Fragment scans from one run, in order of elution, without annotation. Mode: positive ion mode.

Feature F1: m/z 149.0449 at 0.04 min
'91.058','100'
'149.045','59'
'93.037','52'
'73.047','47'
'121.029','42'
'115.970','34'
'75.027','31'
'121.065','11'
'50.029','11'
'133.015','10'
'57.088','10'
'58.016','9'
'139.936','9'
'55.009','8'

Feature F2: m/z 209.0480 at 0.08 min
'203.939','100'
'209.049','18'
'185.927','16'
'89.937','12'

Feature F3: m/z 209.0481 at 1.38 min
'203.939','100'
'143.965','23'
'131.749','20'
'50.608','20'
'93.817','19'
'155.998','18'
'54.489','17'
'91.218','16'
'51.801','16'

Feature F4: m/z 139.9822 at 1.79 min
'116.966','100'
'139.982','53'
'80.946','26'
'98.956','6'

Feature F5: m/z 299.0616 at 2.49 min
'299.062','100'
'69.034','21'
'267.112','18'
'283.031','17'
'148.112','16'
'285.029','16'
'135.081','13'
'222.833','12'
'107.086','12'
'222.856','12'
'162.092','11'
'223.087','9'
'134.097','8'
'146.096','8'
'154.071','7'
'83.050','6'
'85.029','6'
'263.860','6'

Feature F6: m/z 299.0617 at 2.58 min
'299.061','100'
'283.030','20'
'162.090','17'
'148.112','16'
'285.028','14'
'146.097','13'
'134.097','11'
'267.112','10'
'140.070','9'
'266.999','8'
'225.138','7'
'155.089','6'
'84.870','6'

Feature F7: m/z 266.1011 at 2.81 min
'266.100','100'
'207.087','14'
'248.091','13'
'221.179','11'
'221.210','9'
'220.096','6'
'192.020','6'
'136.138','6'
'81.034','5'
'96.876','5'
'89.937','5'

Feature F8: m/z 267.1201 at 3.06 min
'267.119','100'
'222.885','14'
'248.091','10'
'223.087','9'
'221.107','9'
'156.081','8'
'130.066','6'
'223.123','5'
'206.081','4'
'168.874','4'
'81.086','3'

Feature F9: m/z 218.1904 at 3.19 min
'218.190','100'
'200.071','15'
'194.943','4'
'188.071','2'
'103.928','1'

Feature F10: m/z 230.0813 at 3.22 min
'156.081','100'
'184.076','59'
'212.070','30'
'129.070','10'
'230.080','3'

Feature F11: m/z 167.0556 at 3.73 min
'107.086','100'
'121.102','65'
'167.056','46'
'121.084','40'
'125.097','38'
'69.071','34'
'79.055','30'

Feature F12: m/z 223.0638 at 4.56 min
'149.023','100'
'223.064','42'
'91.058','27'
'176.102','16'
'177.055','14'

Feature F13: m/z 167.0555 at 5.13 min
'95.050','100'
'149.061','18'
'121.029','13'
'167.056','11'
'110.002','6'

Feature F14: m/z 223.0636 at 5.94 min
'219.125','100'
'91.058','38'
'223.064','35'
'69.070','15'

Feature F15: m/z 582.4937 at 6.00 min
'74.097','100'
'218.488','30'
'218.461','22'
'57.071','13'
'329.611','6'
'142.588','6'
'254.321','6'
'132.417','6'
'123.192','5'
'62.132','5'
'181.321','5'
'139.760','5'
'185.290','5'

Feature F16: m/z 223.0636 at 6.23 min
'217.923','100'
'91.058','17'
'223.064','10'
'60.054','8'
'68.902','7'

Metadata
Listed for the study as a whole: Botrytis cinerea, Bacillus subtilis
Mass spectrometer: Q Exactive HF
Run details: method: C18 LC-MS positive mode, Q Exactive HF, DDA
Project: Botrytis-Bacillus - Interaction
MassIVE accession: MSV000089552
